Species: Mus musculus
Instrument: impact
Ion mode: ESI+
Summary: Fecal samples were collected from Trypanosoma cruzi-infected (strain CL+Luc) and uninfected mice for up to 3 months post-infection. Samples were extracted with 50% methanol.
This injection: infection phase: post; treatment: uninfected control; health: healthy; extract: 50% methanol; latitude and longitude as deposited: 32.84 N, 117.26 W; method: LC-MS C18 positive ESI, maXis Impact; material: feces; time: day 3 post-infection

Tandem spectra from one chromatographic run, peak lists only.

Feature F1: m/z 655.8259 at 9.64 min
117.0954=100% 133.0899=43% 157.1265=38% 175.1371=74% 233.1785=43% 389.2537=50% 447.2959=85% 505.3355=58% 563.3780=49% 653.4229=60%

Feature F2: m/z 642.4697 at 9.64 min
99.0852=51% 117.0954=100% 133.0901=51% 157.1257=60% 175.1371=59% 447.2937=52% 563.3765=41% 639.1676=64% 639.4211=94% 639.7601=38%

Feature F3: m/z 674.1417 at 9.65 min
117.0954=100% 157.1266=36% 175.1369=52% 349.1842=35% 389.2510=74% 447.2899=95% 505.3304=75% 534.3366=35% 563.3735=73% 621.4191=62%

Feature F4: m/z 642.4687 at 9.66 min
117.0957=100% 133.0903=51% 175.1374=86% 389.2527=63% 447.2946=84% 505.3357=68% 563.3762=53% 621.4205=42% 639.1675=45% 639.4194=57%

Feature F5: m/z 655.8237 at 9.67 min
117.0953=93% 175.1369=75% 389.2547=69% 447.2951=75% 505.3354=60% 563.3777=49% 621.4193=44% 653.4238=98% 653.7650=100% 654.0951=48%

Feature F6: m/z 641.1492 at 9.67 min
117.0960=100% 133.0903=43% 175.1370=57% 389.2519=55% 447.2931=54% 505.3367=52% 563.3773=54% 621.4183=44% 639.1658=61% 639.4214=78%

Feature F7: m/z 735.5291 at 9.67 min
99.0860=35% 115.0803=45% 117.0955=100% 133.0903=51% 157.1260=42% 175.1369=76% 177.1184=30% 233.1775=44% 731.8114=30% 732.4843=32%

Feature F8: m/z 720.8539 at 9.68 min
87.0494=33% 99.0863=42% 115.0798=43% 117.0955=100% 133.0901=61% 157.1254=42% 175.1358=66% 177.1172=45% 233.1790=42% 717.8112=41%

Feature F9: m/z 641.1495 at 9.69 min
117.0952=100% 175.1374=69% 233.1778=46% 389.2533=70% 447.2937=97% 505.3370=77% 563.3793=67% 621.4200=50% 639.0889=52% 639.4204=47%

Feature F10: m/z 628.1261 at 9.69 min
99.0851=42% 115.0807=43% 117.0954=100% 175.1369=68% 389.2515=54% 391.2332=40% 447.2933=64% 505.3355=67% 563.3762=52% 621.4171=43%

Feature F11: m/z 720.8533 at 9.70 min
89.0655=33% 99.0855=64% 115.0800=42% 117.0957=100% 133.0905=54% 157.1278=46% 175.1361=74% 177.1156=36% 233.1786=53% 717.4704=33%

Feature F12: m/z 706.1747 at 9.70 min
99.0860=45% 115.0796=34% 117.0954=100% 133.0904=58% 157.1256=45% 175.1374=83% 177.1159=32% 233.1783=42% 695.4564=31% 703.1306=40%

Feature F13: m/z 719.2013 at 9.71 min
99.0856=36% 115.0802=35% 117.0960=100% 133.0903=45% 175.1364=68% 177.1156=32% 233.1777=42% 716.8038=72% 717.1368=73% 717.4727=55%

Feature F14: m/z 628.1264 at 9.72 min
117.0954=100% 157.1261=38% 175.1365=59% 389.2532=67% 447.2935=86% 449.2743=41% 505.3368=80% 563.3757=64% 621.4208=49% 623.4013=39%

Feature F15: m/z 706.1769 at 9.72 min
99.0848=36% 115.0803=46% 117.0955=100% 133.0899=58% 157.1268=68% 175.1367=83% 177.1160=34% 233.1798=48% 702.7935=43% 703.1366=55%

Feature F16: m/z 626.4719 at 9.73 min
117.0957=100% 157.1266=54% 175.1366=66% 389.2513=80% 447.2944=71% 505.3362=61% 563.3802=62% 621.4185=52% 623.3986=50% 624.4140=40%

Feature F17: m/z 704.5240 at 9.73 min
87.0495=52% 99.0853=48% 117.0958=95% 133.0910=79% 157.1268=56% 175.1368=100% 233.1778=53% 447.2945=49% 702.4628=82% 702.7954=61%

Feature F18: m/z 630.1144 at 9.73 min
117.0953=65% 175.1359=45% 389.2530=67% 410.2595=45% 439.2838=41% 447.2953=100% 449.2752=35% 505.3339=56% 563.3783=45% 621.4204=48%

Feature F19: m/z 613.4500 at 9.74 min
117.0955=88% 157.1254=55% 175.1378=74% 389.2539=88% 405.2477=47% 447.2955=100% 505.3356=96% 521.3324=45% 563.3763=81% 579.3729=46%

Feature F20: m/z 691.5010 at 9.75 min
89.0651=44% 99.0854=62% 115.0804=52% 117.0956=100% 133.0897=74% 157.1265=62% 175.1370=77% 177.1171=40% 233.1768=59% 447.2946=46%

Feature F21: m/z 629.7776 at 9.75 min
117.0954=77% 175.1365=54% 389.2538=79% 391.2343=49% 439.2807=43% 447.2943=100% 449.2716=39% 505.3367=53% 563.3763=73% 621.4187=57%

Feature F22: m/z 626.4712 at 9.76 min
117.0960=51% 175.1367=47% 389.2513=49% 447.2937=68% 505.3376=52% 563.3754=45% 623.4013=41% 624.0800=79% 624.4123=100% 624.7484=54%

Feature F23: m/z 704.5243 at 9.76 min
117.0958=88% 133.0900=42% 175.1370=61% 389.2527=40% 447.2928=42% 563.3739=40% 679.4594=41% 702.1283=83% 702.4626=100% 702.7969=59%

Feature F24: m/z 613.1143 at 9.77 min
117.0956=90% 175.1369=69% 233.1783=40% 331.2096=36% 389.2530=78% 405.2461=41% 447.2935=100% 463.2879=43% 505.3358=72% 563.3803=52%

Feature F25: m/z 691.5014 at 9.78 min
115.0803=40% 117.0959=100% 133.0905=47% 175.1370=87% 233.1783=47% 389.2503=39% 447.2926=51% 505.3323=51% 621.4200=42% 679.4590=39%

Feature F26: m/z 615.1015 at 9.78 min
117.0951=65% 175.1358=59% 389.2523=89% 405.2487=42% 417.2645=46% 446.2883=42% 447.2935=100% 505.3359=96% 563.3802=70% 579.3705=47%

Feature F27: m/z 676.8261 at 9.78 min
115.0796=43% 117.0958=100% 133.0895=46% 157.1268=46% 175.1376=84% 447.2962=54% 673.9554=41% 674.2053=78% 674.4548=72% 674.7142=44%

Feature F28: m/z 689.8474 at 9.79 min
117.0955=97% 133.0899=46% 175.1366=75% 447.2910=67% 505.3330=61% 563.3725=53% 621.4149=48% 687.4536=74% 687.7879=100% 688.1214=82%

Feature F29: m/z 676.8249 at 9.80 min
87.0493=37% 99.0854=44% 115.0797=42% 117.0959=100% 133.0909=39% 157.1267=44% 175.1368=57% 447.2973=45% 674.2072=43% 674.4552=45%

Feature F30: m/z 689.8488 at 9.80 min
117.0955=75% 175.1368=85% 389.2472=54% 447.2920=78% 505.3335=57% 563.3741=62% 621.4172=47% 687.4530=90% 687.7855=100% 688.1207=67%

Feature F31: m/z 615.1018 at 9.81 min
117.0956=61% 175.1369=46% 313.2004=39% 388.2441=38% 389.2537=90% 417.2692=37% 446.2870=61% 447.2940=100% 505.3364=71% 563.3804=48%

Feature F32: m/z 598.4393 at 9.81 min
117.0959=93% 175.1381=46% 389.2541=98% 419.2640=56% 447.2949=100% 477.3069=47% 505.3368=83% 535.3448=45% 563.3805=64% 593.3897=59%

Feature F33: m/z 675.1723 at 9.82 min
117.0955=100% 175.1364=80% 389.2528=45% 447.2935=57% 505.3340=51% 563.3795=48% 621.4194=42% 672.7773=44% 673.1102=44% 673.4462=45%

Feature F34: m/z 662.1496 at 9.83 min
99.0853=41% 115.0813=41% 117.0958=100% 157.1257=43% 175.1373=64% 389.2533=41% 419.2640=38% 447.2964=47% 505.3346=44% 659.1029=43%

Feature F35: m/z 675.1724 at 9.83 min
117.0953=97% 175.1367=100% 389.2541=63% 447.2932=87% 505.3366=61% 563.3771=61% 621.4229=58% 672.7771=76% 673.1100=69% 673.4493=67%

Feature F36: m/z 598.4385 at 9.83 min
117.0958=80% 175.1375=39% 389.2539=89% 419.2617=53% 424.2781=39% 447.2951=100% 453.2975=46% 477.3044=38% 505.3364=82% 563.3751=61%

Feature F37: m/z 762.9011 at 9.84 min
117.0955=100% 175.1376=88% 389.2541=58% 409.2700=59% 438.2923=61% 447.2945=73% 505.3372=76% 563.3779=64% 621.4183=56% 737.5023=65%

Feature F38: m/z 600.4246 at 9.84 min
117.0961=76% 389.2514=70% 419.2630=67% 447.2941=100% 453.2926=47% 477.3086=42% 482.3153=44% 505.3355=77% 535.3470=47% 563.3789=70%

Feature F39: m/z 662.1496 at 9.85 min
115.0806=36% 117.0959=100% 157.1255=38% 175.1368=70% 233.1773=37% 389.2531=54% 447.2951=66% 505.3377=61% 563.3771=47% 621.4190=42%

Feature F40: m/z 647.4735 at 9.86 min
115.0808=43% 117.0957=100% 175.1375=48% 389.2521=58% 419.2629=49% 447.2936=54% 505.3330=43% 535.3480=51% 644.0962=44% 644.4310=44%

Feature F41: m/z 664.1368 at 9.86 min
99.0844=45% 117.0957=100% 175.1373=73% 389.2535=77% 403.2505=44% 447.2950=84% 490.3142=49% 505.3350=72% 563.3769=72% 621.4172=64%

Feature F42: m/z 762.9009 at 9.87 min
117.0957=100% 175.1371=86% 438.2911=55% 447.2952=83% 496.3314=61% 505.3351=68% 563.3780=63% 621.4198=59% 679.4577=57% 737.4999=65%

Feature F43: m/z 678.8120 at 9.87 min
117.0958=89% 175.1365=86% 233.1780=54% 389.2525=91% 447.2936=100% 454.2865=66% 505.3356=100% 563.3777=97% 621.4180=78% 653.4089=54%

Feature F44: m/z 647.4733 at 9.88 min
99.0855=44% 115.0799=38% 117.0954=100% 157.1267=45% 175.1363=62% 389.2548=59% 447.2949=61% 505.3326=50% 563.3757=59% 621.4147=43%

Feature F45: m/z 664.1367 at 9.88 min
117.0957=65% 175.1365=75% 389.2531=100% 432.2722=51% 447.2948=93% 461.2945=48% 490.3135=45% 505.3350=86% 563.3769=71% 621.4158=64%

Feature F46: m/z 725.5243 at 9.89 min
87.0495=32% 99.0858=57% 115.0793=33% 117.0959=100% 133.0898=53% 157.1269=40% 175.1368=92% 233.1784=45% 722.1497=48% 722.4818=45%

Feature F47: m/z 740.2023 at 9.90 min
99.0854=54% 117.0955=100% 157.1263=48% 175.1369=99% 233.1767=49% 505.3326=50% 736.4841=60% 736.8206=70% 737.1503=47% 737.4955=50%

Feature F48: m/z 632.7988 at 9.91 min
115.0801=47% 117.0954=100% 175.1375=58% 233.1778=36% 389.2529=57% 447.2951=84% 505.3352=71% 521.3315=39% 563.3773=75% 621.4202=63%

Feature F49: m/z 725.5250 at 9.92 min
99.0858=41% 115.0800=34% 117.0957=100% 133.0910=44% 157.1268=48% 175.1358=81% 233.1771=36% 721.8114=30% 722.1432=50% 722.4794=35%

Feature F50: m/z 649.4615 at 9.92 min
117.0959=81% 175.1371=53% 389.2530=83% 410.2587=53% 439.2793=49% 447.2939=100% 449.2740=48% 505.3372=78% 563.3771=76% 621.4189=71%

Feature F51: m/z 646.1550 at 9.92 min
117.0951=80% 175.1370=72% 389.2521=73% 447.2941=100% 505.3372=81% 563.3760=64% 621.4176=72% 643.4246=88% 643.7616=79% 644.0918=63%

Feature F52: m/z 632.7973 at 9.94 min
115.0799=42% 117.0957=100% 175.1366=62% 389.2511=69% 447.2949=85% 463.2880=44% 505.3370=71% 563.3766=61% 579.3739=43% 621.4199=62%

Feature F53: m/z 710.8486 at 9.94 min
99.0852=54% 115.0799=51% 117.0955=100% 133.0898=65% 157.1265=61% 175.1366=91% 233.1780=42% 447.2942=45% 707.4694=73% 707.8066=53%

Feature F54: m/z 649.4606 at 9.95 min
117.0960=82% 175.1364=60% 389.2520=69% 439.2810=62% 447.2952=100% 449.2737=48% 468.2988=47% 505.3359=87% 563.3775=88% 621.4167=72%

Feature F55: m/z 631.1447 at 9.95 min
117.0956=79% 175.1366=56% 389.2515=79% 405.2499=45% 417.2670=41% 446.2896=42% 447.2947=100% 505.3352=70% 563.3766=56% 621.4206=69%

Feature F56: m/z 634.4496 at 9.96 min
117.0957=86% 175.1371=50% 389.2527=90% 405.2483=48% 446.2871=50% 447.2944=100% 463.2892=52% 505.3356=76% 563.3767=74% 621.4186=62%

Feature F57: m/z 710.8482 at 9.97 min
99.0853=47% 117.0959=100% 133.0897=44% 157.1255=44% 175.1368=69% 389.2528=42% 447.2910=49% 505.3318=48% 621.4182=46% 707.4692=50%

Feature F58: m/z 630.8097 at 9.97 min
117.0954=84% 175.1369=58% 389.2512=77% 405.2464=38% 447.2943=100% 463.2870=43% 505.3352=78% 521.3301=43% 563.3756=76% 621.4203=68%

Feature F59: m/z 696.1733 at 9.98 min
87.0492=45% 115.0797=45% 117.0957=100% 133.0903=58% 157.1268=52% 175.1362=82% 233.1777=58% 389.2515=41% 505.3368=43% 563.3777=42%

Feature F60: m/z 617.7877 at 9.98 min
115.0802=38% 117.0949=74% 175.1367=53% 389.2527=69% 419.2612=50% 447.2948=100% 453.2963=38% 477.3036=45% 505.3362=65% 563.3744=64%

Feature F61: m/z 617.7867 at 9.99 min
117.0954=90% 175.1372=56% 389.2525=100% 419.2629=57% 447.2953=96% 477.3041=50% 505.3357=76% 535.3475=45% 563.3782=67% 593.3862=52%

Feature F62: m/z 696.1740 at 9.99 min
115.0798=46% 117.0948=100% 133.0907=43% 157.1259=55% 175.1370=78% 233.1775=43% 447.2950=53% 505.3361=46% 563.3777=47% 621.4170=45%

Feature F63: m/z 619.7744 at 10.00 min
117.0958=69% 175.1369=51% 361.2208=40% 389.2531=79% 419.2648=57% 447.2955=100% 477.3049=45% 505.3361=75% 563.3801=58% 593.3892=43%

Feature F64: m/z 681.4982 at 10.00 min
99.0856=40% 117.0960=100% 157.1271=46% 175.1378=65% 389.2533=48% 447.2924=42% 477.3044=39% 678.1242=45% 678.4580=60% 679.4518=68%

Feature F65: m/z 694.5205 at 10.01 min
117.0952=100% 133.0900=42% 175.1368=70% 389.2536=49% 447.2946=50% 505.3350=46% 621.4164=40% 692.1240=52% 692.4557=75% 692.7905=50%

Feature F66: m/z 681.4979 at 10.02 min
99.0861=49% 117.0957=100% 133.0903=34% 175.1374=60% 233.1777=36% 389.2538=32% 447.2938=37% 505.3352=49% 621.4203=40% 679.4559=49%

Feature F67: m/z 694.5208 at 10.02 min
117.0956=93% 175.1368=81% 389.2535=61% 447.2953=68% 505.3356=57% 621.4190=55% 679.4618=58% 692.1265=92% 692.4609=100% 692.7946=69%

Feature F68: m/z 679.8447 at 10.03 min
117.0956=100% 175.1362=82% 233.1780=44% 389.2520=55% 447.2938=63% 505.3338=58% 563.3761=52% 621.4172=48% 677.4479=47% 677.7852=53%

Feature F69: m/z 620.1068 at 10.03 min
117.0952=65% 175.1371=45% 389.2547=79% 419.2635=66% 424.2738=35% 447.2954=100% 453.2943=39% 505.3353=75% 535.3493=38% 563.3779=52%

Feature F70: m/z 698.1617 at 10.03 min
117.0959=82% 175.1373=65% 233.1783=41% 389.2534=79% 447.2934=100% 454.2863=45% 505.3350=72% 563.3774=62% 621.4196=50% 679.4616=65%

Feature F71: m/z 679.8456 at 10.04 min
117.0958=100% 175.1370=83% 389.2528=66% 447.2925=77% 505.3349=61% 563.3748=58% 621.4173=62% 677.4468=69% 677.7817=69% 678.1172=63%

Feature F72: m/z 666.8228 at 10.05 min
115.0806=36% 117.0959=100% 175.1371=73% 233.1775=38% 389.2520=45% 447.2925=56% 505.3351=42% 663.4466=65% 663.7006=40% 663.7777=37%

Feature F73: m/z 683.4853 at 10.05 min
117.0954=90% 175.1367=69% 389.2535=78% 447.2937=100% 461.2930=52% 505.3352=76% 519.3325=46% 563.3774=71% 621.4183=68% 679.4585=66%

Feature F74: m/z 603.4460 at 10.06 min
117.0951=73% 175.1384=44% 389.2534=77% 402.2615=57% 433.2799=61% 447.2926=85% 491.3192=50% 505.3360=100% 549.3636=54% 563.3765=72%

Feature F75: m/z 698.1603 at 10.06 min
117.0957=85% 175.1366=75% 389.2520=93% 425.2642=49% 447.2932=100% 483.3036=45% 505.3351=66% 563.3734=67% 621.4173=53% 679.4598=67%

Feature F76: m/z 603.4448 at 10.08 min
117.0954=74% 175.1365=51% 389.2518=100% 409.2715=42% 433.2769=63% 447.2913=92% 491.3179=48% 505.3345=90% 549.3615=62% 563.3764=75%

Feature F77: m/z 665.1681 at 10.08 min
117.0957=81% 175.1363=83% 389.2510=67% 447.2932=71% 505.3353=58% 563.3759=53% 662.9471=64% 663.1064=54% 663.1980=63% 663.4449=100%

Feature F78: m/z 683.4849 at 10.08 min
117.0953=100% 175.1367=72% 389.2520=83% 432.2711=64% 447.2924=97% 461.2927=74% 505.3332=95% 563.3766=86% 621.4163=94% 679.4597=87%

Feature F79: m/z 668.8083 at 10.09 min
117.0952=78% 175.1372=58% 389.2528=73% 409.2682=42% 447.2935=100% 449.2730=42% 468.3004=49% 505.3355=64% 563.3748=61% 621.4163=60%

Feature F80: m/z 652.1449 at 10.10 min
117.0954=100% 175.1365=93% 233.1796=51% 389.2519=76% 405.2477=49% 447.2944=98% 505.3339=87% 563.3760=58% 621.4177=58% 637.4116=50%

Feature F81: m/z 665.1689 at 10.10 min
117.0956=92% 389.2516=62% 447.2928=83% 505.3342=60% 563.3768=60% 621.4194=56% 662.7731=65% 663.1066=70% 663.1962=59% 663.4453=100%

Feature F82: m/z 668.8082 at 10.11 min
117.0951=89% 175.1367=57% 389.2520=89% 439.2784=63% 447.2950=100% 449.2722=56% 468.3002=52% 505.3362=87% 563.3754=70% 621.4171=74%

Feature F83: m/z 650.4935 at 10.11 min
117.0957=100% 157.1273=54% 175.1370=75% 389.2522=75% 405.2486=56% 447.2938=92% 505.3349=86% 563.3754=64% 621.4190=75% 637.4160=50%

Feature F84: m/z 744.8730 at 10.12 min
99.0857=39% 117.0954=100% 133.0910=37% 157.1262=52% 175.1369=83% 233.1777=48% 447.2918=42% 741.1574=47% 741.4883=72% 741.8193=39%

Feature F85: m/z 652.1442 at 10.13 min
117.0952=98% 157.1263=50% 175.1369=75% 389.2523=76% 447.2949=100% 463.2901=50% 505.3344=74% 563.3792=71% 621.4187=60% 637.4154=61%

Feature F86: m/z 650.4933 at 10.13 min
117.0954=100% 175.1371=84% 389.2537=88% 446.2867=58% 447.2945=94% 463.2903=54% 505.3348=90% 563.3766=74% 621.4205=77% 637.4126=54%

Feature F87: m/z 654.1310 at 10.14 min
117.0957=85% 175.1363=53% 389.2537=83% 405.2476=59% 446.2866=60% 447.2953=100% 505.3370=81% 563.3778=65% 621.4190=67% 637.4118=58%

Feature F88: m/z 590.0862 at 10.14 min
117.0958=50% 331.2126=34% 380.2478=34% 389.2530=76% 409.2676=48% 438.2907=40% 447.2964=100% 467.3145=36% 505.3370=75% 563.3762=73%

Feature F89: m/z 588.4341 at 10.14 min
117.0955=42% 175.1371=34% 313.2007=30% 389.2535=78% 409.2706=42% 438.2902=35% 447.2944=100% 467.3106=30% 505.3399=58% 563.3778=79%

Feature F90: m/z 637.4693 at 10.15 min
117.0956=100% 175.1367=64% 389.2525=71% 419.2634=60% 447.2933=97% 505.3346=74% 563.3766=69% 621.4193=59% 635.1656=59% 635.4216=54%

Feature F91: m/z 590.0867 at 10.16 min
117.0960=36% 331.2123=31% 380.2501=29% 389.2531=73% 409.2681=37% 438.2889=35% 447.2949=100% 467.3141=31% 505.3348=66% 563.3780=62%

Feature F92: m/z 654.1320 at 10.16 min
117.0952=58% 175.1380=54% 389.2536=76% 405.2474=50% 447.2935=100% 505.3341=89% 563.3754=63% 621.4180=65% 637.4154=51% 652.4413=53%

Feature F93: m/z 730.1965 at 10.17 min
117.0957=100% 157.1264=55% 175.1363=76% 389.2488=45% 447.2890=50% 505.3300=47% 563.3721=45% 621.4140=56% 726.4802=45% 726.8160=58%

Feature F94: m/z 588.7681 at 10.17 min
117.0954=56% 175.1370=40% 313.2018=35% 380.2483=37% 389.2534=99% 438.2911=43% 447.2955=100% 467.3094=49% 505.3344=92% 563.3789=96%

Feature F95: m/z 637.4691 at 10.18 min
117.0958=85% 175.1369=48% 389.2533=77% 419.2631=61% 447.2945=100% 477.3058=58% 505.3371=81% 535.3459=50% 563.3758=66% 621.4203=74%

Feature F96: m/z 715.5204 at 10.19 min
115.0799=43% 117.0956=100% 157.1252=45% 175.1365=77% 447.2946=46% 505.3372=56% 563.3774=42% 621.4183=41% 679.4638=44% 712.1403=46%

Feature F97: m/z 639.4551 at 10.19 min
117.0954=70% 175.1365=58% 389.2523=94% 419.2626=69% 424.2743=60% 447.2937=100% 477.3044=54% 505.3341=89% 563.3776=71% 621.4192=84%

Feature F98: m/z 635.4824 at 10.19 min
117.0953=96% 175.1373=78% 389.2533=87% 419.2644=76% 424.2734=59% 447.2958=100% 477.3039=74% 505.3364=91% 563.3763=87% 621.4185=89%

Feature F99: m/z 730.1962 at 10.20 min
117.0951=100% 157.1264=52% 175.1354=81% 389.2495=61% 447.2884=80% 505.3304=77% 563.3711=69% 621.4118=63% 726.4816=49% 726.8154=57%

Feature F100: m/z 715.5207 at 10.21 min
99.0849=42% 117.0955=100% 157.1269=43% 175.1372=75% 389.2537=45% 447.2957=41% 505.3364=54% 563.3772=44% 621.4199=45% 712.4709=39%
